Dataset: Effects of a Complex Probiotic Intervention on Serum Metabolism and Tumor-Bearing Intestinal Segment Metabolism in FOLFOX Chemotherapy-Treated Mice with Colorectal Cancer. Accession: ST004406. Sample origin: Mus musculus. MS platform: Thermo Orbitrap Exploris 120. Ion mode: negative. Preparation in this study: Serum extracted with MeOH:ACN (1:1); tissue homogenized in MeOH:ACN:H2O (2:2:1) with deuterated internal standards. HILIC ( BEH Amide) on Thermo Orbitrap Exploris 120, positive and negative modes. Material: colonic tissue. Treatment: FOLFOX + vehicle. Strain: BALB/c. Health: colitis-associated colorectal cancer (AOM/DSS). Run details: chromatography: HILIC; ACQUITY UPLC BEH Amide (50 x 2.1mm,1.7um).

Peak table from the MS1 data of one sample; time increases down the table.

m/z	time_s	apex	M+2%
284.266	109	5.5e5	-
360.158	109	4.7e5	-
114.621	109	4.1e5	-
496.271	109	4.1e5	-
270.108	109	3.4e5	-
232.064	109	2.9e5	-
704.295	109	1.4e6	24
443.171	109	1.4e6	-
881.515	109	1.3e6	-
450.298	109	1.2e6	-
221.083	109	9.1e5	-
128.568	109	8.1e5	-
128.822	109	7.6e5	-
247.111	109	7.2e5	-
423.153	109	6.3e5	-
128.697	109	5.9e5	-
86.376	109	5.5e5	-
1074.629	109	5.0e5	-
479.276	109	4.6e5	-
190.017	109	4.1e5	-
325.183	109	4.0e5	-
871.530	109	3.5e5	-
656.293	109	2.9e5	-
86.488	109	2.6e5	-
248.972	109	2.1e5	-
314.134	109	2.0e5	-
113.035	109	1.7e5	-
975.569	110	1.1e6	-
200.092	110	6.8e5	-
773.344	110	4.8e5	-
672.269	110	4.7e5	-
271.087	110	4.3e5	-
899.584	110	2.5e5	-
236.104	110	2.4e5	-
389.289	110	1.6e5	-
74.147	111	1.6e6	-
838.557	111	1.2e6	-
614.330	111	1.2e6	-
386.162	111	6.6e5	-
808.510	111	5.5e5	-
973.553	111	4.4e5	-
989.528	111	3.0e5	-
358.197	111	2.1e5	-
256.012	111	1.9e5	-
356.169	111	1.9e5	-
1035.628	111	1.6e6	-
688.297	111	1.4e6	-
612.313	111	8.4e5	-
704.269	111	7.8e5	-
959.643	111	5.8e5	-
210.016	111	5.6e5	-
608.392	111	4.8e5	-
782.496	111	4.8e5	-
261.103	111	3.8e5	-
205.028	111	3.6e5	-
628.309	111	3.3e5	-
832.507	111	2.7e5	-
325.040	112	1.6e6	-
341.014	112	1.1e6	-
258.054	112	9.6e5	-
422.265	112	8.2e5	-
534.354	112	7.8e5	-
476.277	112	5.6e5	-
119.034	112	5.1e5	-
434.266	112	5.0e5	-
275.008	112	4.5e5	-
250.057	112	4.1e5	-
327.092	112	3.3e5	-
74.932	112	3.3e5	-
309.013	112	2.8e5	-
177.990	112	2.4e5	-
181.000	112	2.3e5	-
497.286	112	1.7e5	-
432.222	113	1.6e6	-
786.526	113	1.5e6	-
583.335	113	1.3e6	-
100.004	113	1.1e6	-
109.040	113	9.9e5	-
556.317	113	6.4e5	-
606.375	113	6.1e5	-
158.082	113	6.0e5	-
621.386	113	4.5e5	-
414.124	113	4.3e5	-
321.049	113	4.3e5	-
261.090	113	4.2e5	-
664.378	113	3.7e5	-
521.259	113	3.6e5	-
169.061	113	3.6e5	-
664.299	113	3.3e5	-
680.352	113	2.5e5	-
299.072	113	2.4e5	-
84.009	113	2.2e5	-
405.203	113	1.6e5	-
118.014	113	1.5e5	-
114.936	113	1.4e5	-
250.950	113	1.2e6	-
1009.613	113	9.0e5	-
568.360	113	8.3e5	-
508.339	113	8.1e5	-
296.616	113	4.7e5	-
506.244	113	4.3e5	-
457.061	113	4.3e5	-
658.357	113	3.7e5	-
408.250	113	3.5e5	-
704.362	113	3.2e5	-
528.307	113	2.6e5	-
854.436	113	2.6e5	-
335.065	113	1.7e5	-
788.418	114	1.5e6	-
506.323	114	1.3e6	-
352.123	114	1.0e6	-
281.050	114	9.6e5	-
441.087	114	7.2e5	-
263.039	114	6.9e5	-
280.066	114	6.4e5	-
241.057	114	5.6e5	-
1058.512	114	5.4e5	-
349.075	114	5.4e5	-
687.185	114	4.4e5	-
223.038	114	3.1e5	-
179.031	114	2.6e5	-
284.124	114	2.2e5	-
581.319	114	2.1e5	-
598.147	115	1.5e6	-
578.344	115	1.2e6	-
608.354	115	1.0e6	-
303.049	115	1.0e6	-
782.362	115	9.8e5	-
571.129	115	7.8e5	-
557.134	115	6.3e5	-
598.368	115	5.9e5	-
573.105	115	4.8e5	-
1050.443	115	4.4e5	-
305.046	115	4.0e5	-
786.403	115	3.3e5	-
72.993	115	2.5e5	-
772.386	115	2.1e5	-
70.260	115	1.8e5	-
188.055	115	1.5e5	-
367.098	115	1.4e5	-
852.434	115	1.6e6	-
1030.482	115	1.5e6	19
1016.466	115	1.4e6	-
825.398	115	1.4e6	-
625.183	115	1.2e6	-
672.333	115	1.0e6	-
395.059	115	1.0e6	-
504.307	115	9.8e5	-
798.379	115	4.7e5	32
259.087	115	4.0e5	-
743.406	115	3.8e5	-
995.599	115	3.3e5	-
1093.481	115	2.8e5	-
469.104	115	2.2e5	-
84.712	115	1.9e5	-
786.343	115	1.8e5	-
309.278	115	1.7e5	-
530.299	116	1.2e6	27
973.622	116	9.4e5	-
212.082	116	4.7e5	-
770.369	116	4.1e5	-
135.032	116	3.9e5	-
696.368	116	3.8e5	-
712.342	116	3.7e5	-
492.307	116	3.1e5	-
83.155	116	3.0e5	-
874.416	116	2.8e5	-
993.583	116	2.6e5	-
360.111	116	1.7e5	-
217.011	117	1.6e6	-
961.622	117	1.6e6	-
390.168	117	1.6e6	-
453.164	117	1.3e6	-
959.605	117	1.3e6	-
596.390	117	8.8e5	-
507.222	117	8.3e5	-
764.378	117	8.2e5	-
566.380	117	7.7e5	-
543.303	117	7.6e5	-
592.321	117	6.9e5	-
1014.452	117	6.5e5	-
552.328	117	6.5e5	-
307.033	117	6.0e5	-
582.341	117	6.0e5	-
115.021	117	5.8e5	-
670.318	117	5.7e5	-
608.295	117	5.6e5	-
265.118	117	5.6e5	-
267.087	117	5.5e5	-
957.591	117	5.4e5	-
461.247	117	4.6e5	-
768.355	117	3.2e5	-
540.328	117	2.6e5	-
204.047	117	2.0e5	-
494.359	117	2.0e5	-
215.139	117	1.5e6	-
379.085	117	1.5e6	-
221.011	117	9.6e5	-
933.589	117	8.7e5	-
923.502	117	8.6e5	-
291.056	117	7.4e5	-
189.055	117	7.4e5	-
487.235	117	5.3e5	-
590.305	117	5.2e5	-
541.287	117	5.2e5	-
277.023	117	4.9e5	-
565.286	117	4.6e5	-
331.071	117	4.4e5	-
947.604	117	4.3e5	-
744.355	117	4.1e5	-
606.279	117	3.8e5	-
438.124	117	3.3e5	-
346.062	117	2.8e5	-
563.269	117	2.8e5	-
289.036	117	2.8e5	-
579.243	117	2.3e5	-
396.062	117	2.2e5	-
261.054	117	2.1e5	-
92.025	117	1.9e5	-
313.118	117	1.8e5	-
620.129	117	1.8e5	-
626.293	117	1.8e5	-
114.025	117	1.5e5	-
604.309	118	1.0e6	-
364.178	118	9.4e5	-
293.113	118	7.3e5	-
570.375	118	7.2e5	-
736.350	118	5.9e5	-
988.436	118	5.0e5	-
353.054	118	4.7e5	-
290.059	118	3.8e5	-
742.339	118	3.7e5	-
241.092	118	3.5e5	-
295.608	118	2.4e5	-
144.066	118	2.2e5	-
133.031	118	2.0e5	-
485.088	118	1.6e5	-
905.560	119	1.2e6	-
540.365	119	1.1e6	-
564.290	119	9.7e5	-
529.228	119	8.7e5	-
580.264	119	7.3e5	-
474.216	119	6.8e5	-
830.479	119	6.7e5	-
569.221	119	6.0e5	-
565.243	119	6.0e5	-
732.392	119	5.5e5	-
645.275	119	3.7e5	-
644.302	119	3.5e5	-
534.278	119	3.2e5	-
550.253	119	2.6e5	-
239.076	119	2.1e5	-
297.614	119	1.9e5	-
543.339	119	1.8e5	-
300.119	119	1.5e5	-
171.027	119	1.3e6	-
450.261	119	1.2e6	-
537.253	119	1.1e6	-
528.262	119	9.2e5	-
553.227	119	7.9e5	-
247.013	119	5.8e5	-
549.290	119	3.0e5	-
530.277	119	2.7e5	-
393.197	119	2.6e5	-
758.312	119	2.2e5	-
199.072	119	1.9e5	-
528.314	119	1.8e5	-
254.032	119	1.6e5	-
188.055	119	1.3e5	-
462.297	120	1.3e6	-
438.261	120	1.1e6	-
560.273	120	5.8e5	-
187.001	120	5.0e5	-
261.045	120	3.8e5	-
210.037	120	3.2e5	-
392.032	120	2.4e5	-
189.975	120	2.2e5	-
275.057	120	2.1e5	-
395.032	120	1.4e5	-
268.030	120	1.4e5	-
341.004	120	1.3e5	-
368.023	121	5.5e5	-
174.001	121	5.1e5	-
623.269	121	3.5e5	-
523.275	121	3.4e5	-
706.377	121	3.1e5	-
501.293	121	2.5e5	-
325.031	121	2.2e5	-
98.020	121	2.1e5	-
599.260	121	1.9e5	-
615.233	121	1.5e5	-
352.049	121	8.3e5	-
106.041	121	8.1e5	-
424.245	121	3.9e5	-
365.049	121	3.6e5	-
231.035	121	2.6e5	-
539.248	121	1.9e5	-
148.040	121	1.5e5	-
109.040	122	1.0e6	-
239.986	122	4.8e5	-
347.036	122	3.1e5	-
418.109	122	3.0e5	-
171.014	122	2.7e5	-
196.047	122	2.2e5	-
249.987	122	1.6e5	-
228.009	122	1.4e5	-
156.990	123	1.5e6	-
217.002	123	1.3e6	-
362.163	123	4.9e5	-
453.001	123	1.6e5	-
180.027	123	1.5e5	-
185.042	123	6.8e5	-
284.061	123	6.0e5	-
99.008	123	4.6e5	-
98.020	123	1.9e5	-
219.174	123	1.3e5	-
214.076	124	1.1e6	-
287.056	124	8.1e5	-
147.066	124	5.8e5	-
301.072	124	5.6e5	-
204.067	124	2.7e5	-
245.083	124	2.2e5	-
257.042	124	1.6e5	-
484.276	124	1.6e5	-
227.999	124	1.6e5	-
151.061	125	1.3e6	-
213.007	125	9.3e5	-
511.325	125	6.0e5	-
491.263	125	5.4e5	-
670.342	125	5.4e5	-
286.060	125	2.1e5	-
143.046	125	1.3e5	-
240.098	125	1.5e6	-
303.093	125	1.0e6	-
249.078	125	7.7e5	-
269.053	125	5.5e5	-
233.077	125	4.6e5	-
330.202	125	3.9e5	-
271.050	125	2.3e5	-
675.359	125	2.2e5	-
519.292	125	2.2e5	-
506.258	125	2.1e5	-
559.346	125	1.4e5	-
559.313	125	1.3e5	-
286.176	125	1.3e5	-
443.255	126	1.0e6	33
508.230	126	8.4e5	9
497.310	126	7.6e5	-
815.565	126	7.3e5	-
489.282	126	5.4e5	-
631.311	126	5.3e5	-
506.310	126	4.0e5	-
505.256	126	3.9e5	-
503.266	126	3.9e5	-
241.118	126	3.5e5	-
465.237	126	3.1e5	28
393.197	126	2.5e5	-
593.207	126	2.2e5	-
171.040	126	2.1e5	-
481.211	126	2.1e5	-
837.547	126	2.1e5	-
694.306	126	2.0e5	-
492.293	126	1.8e5	-
197.066	126	1.7e5	-
248.082	126	1.7e5	-
566.188	126	1.5e5	-
590.234	126	1.4e5	-
369.227	127	1.3e6	-
492.256	127	1.0e6	-
344.181	127	9.8e5	-
291.044	127	4.8e5	-
305.055	127	3.6e5	-
488.246	127	3.2e5	-
475.266	127	2.9e5	-
491.240	127	2.7e5	-
235.038	127	2.7e5	-
354.038	127	2.6e5	-
257.175	127	2.4e5	-
429.260	127	2.2e5	-
368.050	127	2.2e5	-
265.118	127	2.1e5	-
380.157	127	1.9e5	-
204.012	127	1.7e5	-
213.066	127	1.6e5	-
255.159	127	1.5e5	-
615.257	127	1.4e5	-
577.234	127	1.3e5	-
259.129	127	5.9e5	-
188.971	127	2.6e5	-
322.124	127	2.3e5	-
247.042	127	1.9e5	-
234.080	127	1.4e5	-
339.013	128	2.5e5	-
266.088	128	2.2e5	-
524.201	128	1.9e5	-
461.206	128	1.9e5	-
209.948	129	8.9e5	15
191.082	129	3.4e5	-
613.260	129	1.6e5	-
352.077	129	5.4e5	-
